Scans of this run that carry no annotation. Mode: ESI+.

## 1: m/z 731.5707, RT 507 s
184.0728 (999), 590.5493 (210), 572.5386 (142), 591.5518 (105), 573.5413 (65), 185.0763 (51), 589.4804 (39), 591.4968 (33)

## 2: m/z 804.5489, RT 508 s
184.0727 (999), 146.9815 (730), 804.5490 (537), 621.4838 (421), 745.4752 (328), 622.4868 (188), 746.4775 (168), 599.5021 (163), 86.0980 (103), 625.5167 (92), 749.5040 (91), 623.4960 (78), 747.4847 (74), 600.5063 (56), 603.5326 (52), 185.0751 (47), 164.9922 (41), 465.2381 (36), 750.5121 (33)

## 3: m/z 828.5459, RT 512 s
184.0727 (999), 828.5474 (803), 645.4843 (736), 146.9811 (693), 769.4728 (629), 646.4872 (424), 770.4744 (355), 649.5133 (275), 773.5056 (262), 623.5015 (157), 86.0979 (108), 647.4897 (105), 650.5190 (83), 627.5302 (79), 771.4785 (65), 774.5034 (56), 185.0776 (43), 624.5035 (41), 164.9918 (38), 513.2385 (38), 441.2317 (33), 305.9777 (30)

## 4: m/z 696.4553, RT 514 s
146.9813 (999), 184.0730 (960), 513.3887 (619), 696.4550 (586), 637.3796 (496), 491.4070 (370), 638.3871 (178), 514.3943 (166), 492.4131 (124), 86.0976 (98), 155.1422 (75), 552.5278 (58), 164.9928 (46), 637.3049 (46), 185.0778 (35), 147.9842 (31), 639.3937 (31)

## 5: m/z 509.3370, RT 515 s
509.3363 (999), 133.0867 (43)

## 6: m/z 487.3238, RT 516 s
487.3224 (999), 485.3783 (357), 423.3378 (75)

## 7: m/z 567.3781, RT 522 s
567.3772 (999), 437.3071 (28), 226.9502 (26), 549.3633 (20), 438.3103 (16), 301.1169 (14), 447.2982 (13), 184.0732 (13), 550.3719 (12), 158.9666 (12)

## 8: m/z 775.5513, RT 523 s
184.0723 (999), 775.5509 (285), 185.0756 (76), 146.9805 (40), 772.5346 (30)

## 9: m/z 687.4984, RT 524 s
687.4980 (999), 184.0723 (122), 543.4942 (29), 546.4864 (20), 547.4916 (16), 685.4476 (15), 684.4589 (15), 146.9826 (13), 550.5203 (12), 544.5020 (11), 479.4124 (9), 501.3823 (9), 501.4401 (8), 625.3855 (8), 195.0022 (8), 502.4039 (7), 549.4944 (6), 480.4180 (5), 685.3779 (5)

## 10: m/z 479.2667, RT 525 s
479.2666 (999), 184.0720 (49)

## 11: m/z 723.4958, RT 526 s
184.0725 (999), 723.4995 (874), 146.9811 (218), 361.2701 (152), 663.3956 (106), 539.4038 (105), 517.4246 (82), 185.0763 (67), 668.4937 (58), 540.4142 (52), 542.4872 (47), 666.4778 (45), 544.5036 (43), 362.2751 (35), 664.3966 (34), 720.5098 (34)

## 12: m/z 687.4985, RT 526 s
687.4978 (999), 184.0714 (149), 543.4949 (130), 544.4974 (36), 146.9809 (24), 542.4958 (23), 685.4467 (21), 546.4894 (17), 479.4060 (17), 685.5006 (17), 195.0007 (16), 185.0786 (15), 684.4585 (14), 625.4428 (13), 501.3871 (13), 517.3942 (12), 625.3993 (12), 109.1059 (11), 545.4623 (11), 684.5142 (10)

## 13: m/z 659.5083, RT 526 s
518.4907 (999), 519.4943 (397), 184.0723 (280), 520.4949 (51), 517.4185 (50), 500.4829 (38)

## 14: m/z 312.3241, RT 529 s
312.3240 (999), 88.0764 (129), 242.2822 (19)

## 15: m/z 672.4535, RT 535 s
146.9810 (999), 672.4537 (560), 613.3795 (517), 467.4067 (455), 489.3890 (420), 614.3840 (166), 490.3919 (157), 468.4108 (156), 184.0715 (97), 86.0975 (75), 164.9908 (59), 155.1414 (35)

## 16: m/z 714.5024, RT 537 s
184.0722 (999), 573.4840 (980), 574.4885 (354), 317.2457 (101), 575.4903 (81), 304.2622 (64), 261.2180 (60), 239.2364 (59), 313.2698 (49), 146.9822 (45), 185.0750 (42), 335.2544 (32), 243.2103 (31), 714.5070 (31), 574.4272 (30)

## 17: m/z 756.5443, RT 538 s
184.0721 (999), 146.9810 (469), 756.5468 (427), 697.4732 (274), 573.4813 (267), 551.4991 (159), 615.4965 (135), 698.4760 (110), 164.0070 (102), 574.4866 (102), 736.4836 (92), 595.4645 (68), 599.4999 (67), 616.4996 (63), 693.4395 (62), 552.5047 (60), 619.5273 (54), 86.0975 (50), 695.4543 (48), 754.4961 (46), 596.4665 (44), 120.9652 (43), 737.4866 (43), 185.0749 (42), 613.4800 (38), 571.4710 (34), 694.4468 (34), 699.4811 (31)

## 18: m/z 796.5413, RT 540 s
184.0721 (999), 613.4783 (495), 796.5421 (441), 737.4685 (421), 614.4791 (209), 146.9811 (189), 611.4622 (188), 738.4728 (181), 735.4548 (90), 86.0975 (71), 794.5265 (69), 612.4653 (68), 185.0762 (66), 739.4774 (56), 615.4871 (48), 736.4542 (42), 794.5977 (40), 573.4844 (32)

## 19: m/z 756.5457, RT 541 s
184.0719 (999), 146.9810 (413), 756.5458 (328), 697.4717 (216), 573.4814 (186), 551.4984 (128), 698.4764 (90), 574.4843 (67), 599.4996 (64), 552.5030 (53), 617.5098 (50), 86.0971 (44), 185.0757 (33), 615.4924 (32)

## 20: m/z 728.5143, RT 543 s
184.0716 (999), 146.9805 (377), 728.5132 (273), 669.4417 (203), 545.4498 (145), 523.4699 (135), 670.4437 (73), 546.4577 (62), 524.4711 (62), 185.0749 (44), 86.0969 (43), 668.4971 (34), 671.4526 (32)

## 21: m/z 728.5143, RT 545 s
184.0720 (999), 146.9808 (309), 728.5128 (219), 669.4430 (159), 545.4506 (153), 523.4673 (136), 670.4450 (81), 524.4738 (57), 546.4523 (55), 185.0744 (44), 86.0969 (42)

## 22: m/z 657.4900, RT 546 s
516.4722 (999), 657.4902 (711), 164.0068 (684), 614.4476 (611), 517.4728 (364), 120.9655 (343), 519.4374 (297), 615.4510 (252), 494.4884 (216), 534.4810 (151), 495.4902 (82), 518.4839 (70), 520.4444 (70), 535.4817 (69), 184.0732 (37), 145.9974 (36), 616.4492 (35)

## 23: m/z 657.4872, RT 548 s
516.4720 (999), 164.0072 (741), 657.4874 (719), 614.4477 (697), 120.9650 (382), 517.4745 (376), 615.4520 (260), 494.4906 (230), 534.4830 (161), 519.4375 (133), 495.4912 (95), 145.9987 (65), 520.5062 (60), 184.0722 (56), 518.4737 (56), 535.4836 (49), 520.4415 (47), 616.4607 (36), 517.4246 (35), 165.0082 (31)

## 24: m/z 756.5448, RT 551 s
184.0715 (999), 146.9804 (288), 756.5444 (175), 754.5292 (121), 697.4703 (100), 573.4798 (85), 571.4632 (67), 695.4542 (66), 551.4978 (66), 698.4755 (43), 86.0972 (41), 185.0743 (39), 549.4839 (38), 574.4831 (36), 696.4599 (33)

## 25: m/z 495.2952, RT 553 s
495.2953 (999), 184.0721 (6)

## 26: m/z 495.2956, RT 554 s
495.2951 (999), 452.2863 (14), 184.0710 (13), 476.4774 (10)

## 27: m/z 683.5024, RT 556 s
542.4858 (999), 544.5027 (776), 164.0061 (675), 545.4526 (656), 683.5047 (652), 640.4615 (617), 184.0719 (319), 543.4888 (301), 120.9662 (277), 545.5069 (230), 146.9803 (190), 641.4654 (161), 560.4968 (152), 546.4557 (140), 481.4169 (104), 520.5008 (102), 503.4043 (68), 627.3922 (66), 680.4797 (65), 546.5123 (56), 526.4980 (51), 642.4794 (51), 86.0968 (47), 628.3945 (44), 145.9976 (43), 109.1001 (41), 121.1023 (40), 182.0155 (39), 185.0712 (36), 545.4015 (35), 561.4946 (35), 93.0697 (33), 521.5159 (32), 211.2019 (32), 135.1145 (31), 304.2588 (30)

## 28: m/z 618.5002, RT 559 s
618.5012 (999), 539.9993 (112), 477.9836 (41), 558.0095 (40), 475.9871 (23), 393.9678 (20), 415.9666 (18), 455.9820 (18), 331.9494 (13), 413.9734 (10), 541.0053 (9), 351.9561 (8), 289.9393 (6), 457.9765 (6), 539.9403 (6), 600.4963 (6), 395.9625 (5), 290.9236 (5)

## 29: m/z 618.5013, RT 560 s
618.4996 (999), 539.9996 (207), 477.9817 (81), 558.0085 (78), 475.9872 (42), 393.9633 (38), 455.9851 (31), 331.9518 (24), 415.9666 (23), 413.9703 (22), 351.9573 (18), 541.0048 (18), 289.9397 (15), 353.9536 (15), 559.0157 (14), 457.9755 (11), 615.4765 (11), 395.9594 (9), 291.9359 (7), 184.0687 (7), 269.9322 (7), 125.9906 (7), 416.9590 (6)

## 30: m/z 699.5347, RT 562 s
184.0712 (999), 640.4611 (270), 516.4700 (157), 699.5341 (149), 146.9804 (126), 641.4644 (99), 517.4727 (60), 185.0756 (41), 86.0967 (40)

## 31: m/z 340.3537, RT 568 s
340.3535 (999), 184.0715 (735), 124.9996 (149), 88.0763 (144), 338.3404 (121), 86.0958 (49), 185.0754 (43), 95.0866 (31), 87.0998 (25), 98.9854 (24)

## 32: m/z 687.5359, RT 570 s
546.5184 (999), 547.5219 (396), 184.0711 (120), 548.5245 (68), 146.9807 (32), 625.4130 (31)

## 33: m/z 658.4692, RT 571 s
184.0709 (999), 520.5036 (775), 599.3948 (589), 658.4679 (334), 146.9796 (290), 600.4026 (263), 453.4240 (256), 521.5081 (226), 164.0062 (205), 495.4346 (87), 454.4242 (84), 494.4857 (62), 517.4106 (62), 120.9656 (61), 86.0963 (57), 518.4171 (54), 615.3926 (53), 475.4080 (51), 155.1422 (49), 601.4210 (37), 496.4394 (36), 522.5076 (33), 185.0739 (31)

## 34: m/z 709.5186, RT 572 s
184.0712 (999), 568.4992 (474), 709.5181 (376), 164.0061 (280), 666.4744 (246), 569.5051 (220), 146.9801 (205), 667.4771 (119), 120.9663 (106), 507.4386 (104), 571.4643 (100), 653.4048 (100), 529.4122 (91), 586.5107 (87), 570.5109 (67), 185.0735 (62), 546.5140 (48), 706.5292 (45), 652.4587 (43), 528.4732 (39), 707.5350 (38), 707.4894 (34), 587.5098 (33), 530.4207 (33), 668.4825 (31)

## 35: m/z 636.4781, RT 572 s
184.0709 (999), 495.4340 (342), 494.4877 (125), 496.4372 (124), 185.0744 (77), 495.4887 (36)

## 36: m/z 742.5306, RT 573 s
601.5107 (999), 184.0704 (680), 602.5153 (437), 598.4843 (249), 146.9807 (142), 603.5176 (112), 317.2422 (95), 597.4802 (83), 640.4612 (79), 699.5327 (73), 599.4846 (71), 341.2984 (64), 135.1156 (63), 261.2159 (61), 304.2594 (53), 516.4699 (52), 335.2535 (46), 305.2607 (43), 149.1307 (39), 318.2463 (36), 267.2622 (36), 95.0853 (36), 721.4619 (34), 147.1137 (33), 641.4576 (32), 121.0988 (32)

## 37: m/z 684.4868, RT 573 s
546.5174 (999), 547.5212 (284), 625.4116 (112), 146.9797 (81), 684.4837 (74), 479.4383 (55), 184.0707 (51), 626.4157 (38), 528.5040 (32)

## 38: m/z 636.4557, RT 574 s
184.0710 (999), 495.4355 (346), 494.4842 (115), 496.4357 (102), 495.4897 (51), 185.0731 (50)

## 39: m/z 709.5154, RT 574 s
184.0706 (999), 568.4977 (403), 709.5180 (323), 666.4764 (288), 164.0063 (210), 569.5021 (175), 146.9801 (170), 572.5325 (142), 120.9660 (132), 653.4075 (118), 529.4147 (114), 185.0754 (98), 667.4764 (94), 706.5292 (81), 586.5134 (72), 570.5093 (67), 528.4675 (62), 507.4308 (57), 86.0985 (45), 571.4664 (43), 545.4550 (41), 547.5168 (37), 652.4515 (36), 546.5190 (35)

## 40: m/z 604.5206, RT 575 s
604.5201 (999), 602.5020 (139), 601.4933 (18), 492.3941 (8), 602.4257 (6)

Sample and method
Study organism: Mus musculus
Acquired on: impact
Preparation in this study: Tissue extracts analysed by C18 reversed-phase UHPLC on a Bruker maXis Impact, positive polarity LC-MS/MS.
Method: C18 RP-UHPLC positive maXis Impact
